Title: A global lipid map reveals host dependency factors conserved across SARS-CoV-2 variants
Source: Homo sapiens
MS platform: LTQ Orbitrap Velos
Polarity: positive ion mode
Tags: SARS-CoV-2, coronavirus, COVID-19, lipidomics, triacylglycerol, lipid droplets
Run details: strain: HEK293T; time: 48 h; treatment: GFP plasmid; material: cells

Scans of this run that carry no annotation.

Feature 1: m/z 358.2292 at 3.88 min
TALL:
358.2296
SHORT:
223.1685, 266.2843

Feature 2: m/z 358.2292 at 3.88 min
TALL:
223.1018, 340.3410, 297.3300, 319.3236, 341.3365, 195.0108
MEDIUM:
317.0326, 284.2645, 115.0692, 229.2770, 222.1303, 320.2580, 185.0691, 263.1053, 323.2796, 248.2086, 343.2020, 295.6996, 311.1924, 198.2518, 183.1374, 268.2578, 191.0458, 95.0786, 168.1590, 344.2209, 286.2385
SHORT:
322.2544

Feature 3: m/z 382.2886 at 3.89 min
TALL:
346.3724
MEDIUM:
344.4046, 256.3090, 254.2597, 290.3275, 364.2345, 345.3935
SHORT:
274.2428, 365.2982, 320.3561, 289.3315, 288.3409, 91.0713, 224.1051, 347.3753

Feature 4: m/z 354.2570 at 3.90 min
TALL:
318.2790, 319.1759, 228.2167, 316.3573
MEDIUM:
219.2289, 273.1808, 262.1026, 336.2953, 136.0766, 226.2013, 317.3499
SHORT:
91.0687, 309.1365, 246.2566, 200.2429, 218.1081, 234.2120, 154.0337, 337.2800, 155.1721, 308.0799, 175.1751, 183.1924, 125.0177, 291.3147

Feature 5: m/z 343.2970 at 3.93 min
TALL:
282.2443
MEDIUM:
343.2973

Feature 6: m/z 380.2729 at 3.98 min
TALL:
344.2889
MEDIUM:
254.2804, 288.1653
SHORT:
319.3099, 345.3386, 318.1747, 322.1964, 362.0570, 252.1402, 272.2855, 343.4167, 91.0528

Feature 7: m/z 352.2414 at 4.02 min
TALL:
217.1437, 316.3051, 226.1932, 260.2005
MEDIUM:
136.1486, 181.1516, 210.2520, 334.2126, 224.2131
SHORT:
91.1119, 335.2971, 183.1744, 121.0304, 134.1305, 320.1928, 292.2910, 151.8922, 125.1178, 324.2516, 188.1619, 248.1841, 244.2291, 110.0821, 150.0036, 246.1845

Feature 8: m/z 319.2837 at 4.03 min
TALL:
291.0786, 183.1748, 184.1642, 210.0619, 273.2116, 226.1883
MEDIUM:
301.2701, 136.1196, 257.2525, 258.2509, 219.9977, 137.1121, 283.2523, 256.2369
SHORT:
227.2523, 182.2249, 95.0802, 191.2242, 209.2451, 261.0961, 148.9060, 237.0704, 281.2156, 300.3271, 179.0895, 91.1141, 166.1773

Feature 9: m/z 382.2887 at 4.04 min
TALL:
346.3784
MEDIUM:
256.2514, 290.2843, 344.3590, 365.3310, 345.3844, 254.2251
SHORT:
279.1623, 364.3188, 255.2847, 320.3993, 321.3407, 256.9312, 91.0904

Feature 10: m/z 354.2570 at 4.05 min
TALL:
318.2759, 319.2285, 228.2506
MEDIUM:
219.1779, 226.2531, 316.3759, 273.2528, 262.3025, 136.1676, 336.3385
SHORT:
204.1508, 337.3309, 125.0343, 291.3521, 200.1923, 298.3054, 309.3757, 163.2037, 111.1131, 220.0896, 301.1934

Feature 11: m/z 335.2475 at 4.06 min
TALL:
274.1947, 238.2178, 335.2495
MEDIUM:
299.2709, 226.2177, 199.1702
SHORT:
227.2211, 242.2127, 91.0549, 200.1740

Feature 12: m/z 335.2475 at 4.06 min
TALL:
274.2169, 299.2967
MEDIUM:
238.2539, 226.2494, 199.1759
SHORT:
84.0470, 242.2776, 200.2291, 227.2741

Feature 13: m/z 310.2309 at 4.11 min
TALL:
292.1561, 218.1222, 293.2180, 274.2855
MEDIUM:
282.2382, 250.1989, 211.2617, 122.0635, 222.1097, 277.9326, 254.2589, 161.1783, 302.2939, 178.0335, 175.0956, 275.8567, 204.0388, 99.0957
SHORT:
247.2852, 248.2054, 252.0268, 110.0886, 240.0812

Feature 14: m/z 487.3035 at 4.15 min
TALL:
429.3363, 469.2660, 405.2800, 343.2516, 408.9321
MEDIUM:
324.8914, 451.3207, 371.2620, 449.3234, 103.1244, 345.1280, 465.7006, 349.4261, 450.1024, 470.4762, 367.1942, 468.4239, 427.2021, 320.2784, 432.2287, 372.2950, 256.2271, 283.3508, 412.3932, 359.1837, 185.1650, 379.2939, 275.2130

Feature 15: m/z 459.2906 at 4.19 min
TALL:
401.2102, 295.1816
MEDIUM:
442.3783, 399.8335, 239.1853
SHORT:
441.2485, 241.0166, 398.3304, 423.4759

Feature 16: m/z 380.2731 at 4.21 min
TALL:
344.3791, 254.2673
MEDIUM:
288.2735
SHORT:
318.2433, 136.0699, 319.3025, 252.1447, 272.3403, 362.7245, 274.3131

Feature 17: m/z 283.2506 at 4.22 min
TALL:
265.2933, 116.0866, 132.9805
MEDIUM:
241.1294, 266.2610, 125.0136, 212.1098, 177.0068, 179.1943, 247.2622, 99.0321
SHORT:
238.1301, 193.9938, 195.2290, 239.2617, 185.0856, 127.0286, 89.1247, 227.2535, 149.0801, 173.0850, 201.1340, 155.1156, 114.1228, 73.0394, 97.0833, 161.2079

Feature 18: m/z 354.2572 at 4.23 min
TALL:
318.3156, 228.2804
MEDIUM:
262.2716, 309.2358, 336.3929, 91.0939, 226.2331, 136.1175, 319.2635
SHORT:
219.1548, 183.1970, 317.2623, 301.3323, 175.1703, 246.1196, 192.2286, 155.2039, 123.1324, 337.2940, 332.3319, 273.3152, 254.2374, 109.0636, 204.2162, 194.1903, 134.1574, 169.0680, 124.8447

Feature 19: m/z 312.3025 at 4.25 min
TALL:
149.0603, 150.0640, 91.0548, 142.9386, 272.0063
MEDIUM:
105.0827, 137.8727

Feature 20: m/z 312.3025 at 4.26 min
TALL:
150.0734, 294.1580, 148.9892, 253.2975
MEDIUM:
234.2579, 254.1645, 295.2258, 198.1599, 274.0745, 276.2045, 270.2801, 284.0739, 281.1786, 235.1064
SHORT:
282.3101, 69.0771, 239.1359, 146.1939, 152.0775, 136.9792, 113.0803, 177.2249, 142.9682, 142.1101, 161.1060

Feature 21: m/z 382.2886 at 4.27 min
TALL:
346.3189
MEDIUM:
344.3221, 345.3596, 256.2654, 254.2310, 290.2648, 246.2964
SHORT:
289.2559, 255.2419, 276.1979, 260.2049, 240.2988, 320.1604, 347.3658, 274.2827, 365.2957

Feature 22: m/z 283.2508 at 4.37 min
TALL:
210.2128, 209.2534
MEDIUM:
177.2237, 247.2665, 133.1344, 109.1411, 239.2821, 192.1555
SHORT:
95.1093, 149.0576, 227.2708, 140.1427, 185.1743, 221.1526, 139.1301, 74.0851, 241.1606, 194.0529, 252.1265, 107.1009, 122.0578, 111.0473, 225.1986, 167.1932, 70.0742, 89.1157, 151.0829, 161.0044

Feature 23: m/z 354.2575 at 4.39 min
TALL:
318.3373, 228.2357
MEDIUM:
219.2325, 226.1693, 262.3033, 136.1059, 316.3820, 183.1666, 134.1402
SHORT:
317.6714, 319.3216, 181.1793, 255.2313, 301.2534, 337.2914, 91.1255, 103.1002, 109.1376, 260.1097, 246.2226, 261.2890, 174.1203, 175.2141, 245.1971, 200.2161, 280.2433, 335.3534

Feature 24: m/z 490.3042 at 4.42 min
TALL:
473.3255, 392.3782, 472.3464, 431.1921, 389.2388
MEDIUM:
481.5002, 374.7330, 432.2217, 252.2340, 455.2730, 371.2841, 303.9646, 395.1748, 429.1654, 423.4882, 367.3641, 417.2464, 149.1847, 336.2820, 357.1778, 321.9175, 414.3280, 405.0943, 457.8419, 454.3445, 365.4370, 461.4760, 208.1800

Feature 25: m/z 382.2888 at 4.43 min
TALL:
346.3529, 344.3359
MEDIUM:
256.2783, 345.3500, 290.2164
SHORT:
365.2573, 364.3117, 262.2445, 289.2700, 320.2793, 347.3254, 125.0163, 91.1055, 247.1961

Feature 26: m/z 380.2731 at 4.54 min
TALL:
344.2959, 254.2274, 288.2055
MEDIUM:
245.1115, 318.2000, 252.1546
SHORT:
91.1011, 319.2371, 345.3406, 274.2421, 209.2258, 362.3600, 363.3329, 134.1654, 361.3902, 136.1749, 243.8982, 253.1624, 380.2723, 191.1790

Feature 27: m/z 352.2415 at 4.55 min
TALL:
217.1899, 260.2148, 316.2939
MEDIUM:
136.1806, 226.2022, 334.3252, 181.1754, 335.2509, 171.2131
SHORT:
291.3397, 161.9958, 244.2809, 246.2903, 219.1811, 290.2898, 163.1650, 333.1734, 314.3271, 172.2125, 210.2588, 133.1333, 264.2717, 240.1929, 134.0869, 153.0965

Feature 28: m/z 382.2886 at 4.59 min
TALL:
346.3952
MEDIUM:
345.4082, 344.3871, 290.2800, 254.2824
SHORT:
232.2712, 365.3911, 320.2968, 363.3929, 364.4384, 91.0896

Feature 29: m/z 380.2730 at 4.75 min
TALL:
344.2996, 254.2238
MEDIUM:
245.1030, 288.2632
SHORT:
318.2972, 319.2980, 363.2796, 362.2467, 213.2130, 91.0314, 252.2883, 135.9854, 235.2815, 287.2897, 209.2505, 345.3809

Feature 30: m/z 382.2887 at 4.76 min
TALL:
346.3324, 344.3337
MEDIUM:
345.3527, 256.3112, 254.2690, 290.2729
SHORT:
247.2021, 347.2085, 240.2452, 246.2549, 364.2746, 289.2661, 365.3120, 274.2913, 343.3765, 91.0596, 248.2178, 320.2927, 252.1971

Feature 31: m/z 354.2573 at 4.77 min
TALL:
318.3178, 103.0377, 134.0573
MEDIUM:
175.1496, 136.1382, 228.2256, 262.2299, 336.2338, 91.0864, 183.1715, 337.3698
SHORT:
226.2174, 219.1300, 248.2192, 163.1108, 316.3542, 109.1383, 294.3341, 119.1437, 261.2392, 172.1774, 165.1685, 307.8427, 317.3556, 273.1985, 170.1635, 238.2250

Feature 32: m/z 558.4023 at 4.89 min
TALL:
457.3506, 541.4852, 540.3267, 522.3660, 301.1376, 443.3246, 500.3055, 499.2645, 371.2026, 351.2529
MEDIUM:
523.2893, 502.4590, 482.5272, 442.3229, 241.1052, 514.3898, 302.0061, 273.1351, 456.2790, 400.1657, 299.9218, 530.4452, 476.4236, 320.2642, 498.2458, 171.1628, 355.2790, 464.0233

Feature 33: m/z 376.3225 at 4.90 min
TALL:
376.3256
MEDIUM:
284.2958, 91.0547
SHORT:
209.1913, 252.2336, 283.2843, 254.2495, 284.2596, 315.1761, 282.2805

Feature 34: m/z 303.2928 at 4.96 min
TALL:
242.2397, 303.2921, 241.2366
MEDIUM:
240.2333
SHORT:
105.0344, 225.0920

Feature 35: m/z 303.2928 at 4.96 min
TALL:
241.2573, 242.2392
MEDIUM:
240.2412

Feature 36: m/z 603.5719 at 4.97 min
TALL:
524.9164, 302.2751, 303.3204, 301.3675
MEDIUM:
594.9536, 265.2326, 516.4288, 133.0780, 177.1441, 471.9474, 405.2335, 199.2437
SHORT:
546.9551, 229.7601, 585.4354, 529.1418, 299.9807, 550.8771, 465.4839, 517.3096, 243.1172, 326.2506, 323.2675, 503.0585, 497.9805, 309.1207, 572.8412, 241.1518

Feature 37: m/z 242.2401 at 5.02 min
TALL:
184.2080, 213.2152
MEDIUM:
110.0774, 95.0842, 185.1786
SHORT:
212.2584, 163.1743, 82.0902, 81.1153, 94.0435

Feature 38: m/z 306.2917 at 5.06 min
TALL:
270.2799, 172.0998, 243.2673
MEDIUM:
200.1449, 124.9734, 289.2714, 287.3280, 136.1316, 254.2609, 102.0590, 156.1915, 288.1711, 265.2001, 249.2115, 220.1887, 274.1718, 260.2713
SHORT:
221.0456, 223.1664, 183.1807, 261.1969

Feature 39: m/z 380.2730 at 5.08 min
TALL:
344.3135, 245.1264
MEDIUM:
254.2004, 136.0496, 288.2459
SHORT:
209.1388, 252.2689, 363.2990, 91.1139, 362.3743, 289.3358, 345.3253, 318.2815, 319.0783

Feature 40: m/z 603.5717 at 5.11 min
TALL:
301.2667, 302.3505, 303.2989
MEDIUM:
323.2840, 321.9302, 241.2637, 295.9529, 240.3040, 584.9755, 501.9876, 586.5442, 528.6246, 407.1795, 299.7292
SHORT:
545.4148, 471.6714, 585.7998, 230.2061, 342.3679, 552.9474, 591.5074, 542.4734, 386.2386, 516.7568, 529.3937, 265.2725, 371.1352, 484.5196

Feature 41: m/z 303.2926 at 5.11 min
TALL:
242.2397, 241.2366, 303.2908
MEDIUM:
240.2336
SHORT:
105.0339, 91.0546, 210.2230

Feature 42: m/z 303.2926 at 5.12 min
TALL:
241.2637, 242.2638
MEDIUM:
240.2928

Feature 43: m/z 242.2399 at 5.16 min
TALL:
184.2273, 225.1834, 206.0072, 207.2264
MEDIUM:
170.1702, 214.2493, 168.1332
SHORT:
160.1211, 195.1029, 114.0846

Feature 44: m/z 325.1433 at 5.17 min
TALL:
263.3032, 142.9734, 307.2502
MEDIUM:
280.2436, 282.3248, 267.2640
SHORT:
289.3170, 265.3154, 294.2314, 237.2130, 209.2263, 99.0648, 197.1483, 251.2099, 169.1670, 156.1620, 151.1252, 239.1973, 247.1995, 85.0979, 308.2233, 141.1375

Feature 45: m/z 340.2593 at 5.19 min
TALL:
340.2602, 302.2861
SHORT:
91.0547, 248.1965, 303.2893, 210.2230, 142.9395, 304.2932, 247.2024, 136.1138

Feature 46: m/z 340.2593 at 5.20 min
TALL:
302.3030, 303.3183
MEDIUM:
304.2944
SHORT:
248.2659, 322.2474, 247.1921, 142.9362, 265.2294

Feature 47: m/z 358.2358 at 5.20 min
TALL:
358.2359
SHORT:
340.3025, 91.0547

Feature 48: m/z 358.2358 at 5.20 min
TALL:
340.2300
MEDIUM:
341.2129, 317.1604, 264.2144, 326.2632, 265.3310
SHORT:
250.8150, 299.3619, 141.1789, 276.0897, 136.0802, 234.0772, 150.1063, 313.3367, 216.0389, 335.1708, 222.1304, 294.2277, 255.2649, 296.2955, 155.1672, 214.1720, 206.1533, 159.1697, 210.2360, 121.1032, 230.2870, 297.1183

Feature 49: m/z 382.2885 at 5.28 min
TALL:
346.3839, 247.2167, 344.3855
MEDIUM:
246.2735, 290.2897, 254.2766, 345.3961, 136.1127, 256.2939, 245.2257, 218.2317, 209.2213
SHORT:
364.4319, 347.3313, 365.3691, 240.2894, 373.1489, 363.4492, 350.2807, 274.2627, 336.3945, 135.1139, 210.1994

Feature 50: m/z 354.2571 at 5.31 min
TALL:
318.3107, 262.3168, 246.2934
MEDIUM:
91.0876, 212.2603, 336.2546, 219.1716, 103.1082, 136.1754, 297.9383, 316.3931, 226.2783, 337.2899
SHORT:
312.3197, 217.2681, 335.2668, 279.0089, 249.2127, 196.0752, 143.1862, 248.2798, 266.2620, 225.2097, 261.2462, 133.1013, 125.1511, 163.0770, 311.3750

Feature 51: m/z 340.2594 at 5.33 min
TALL:
340.2598, 302.2858
MEDIUM:
303.2891
SHORT:
91.0546, 248.1965, 304.2927, 210.2226, 142.9393, 212.2386, 247.2035, 302.2338
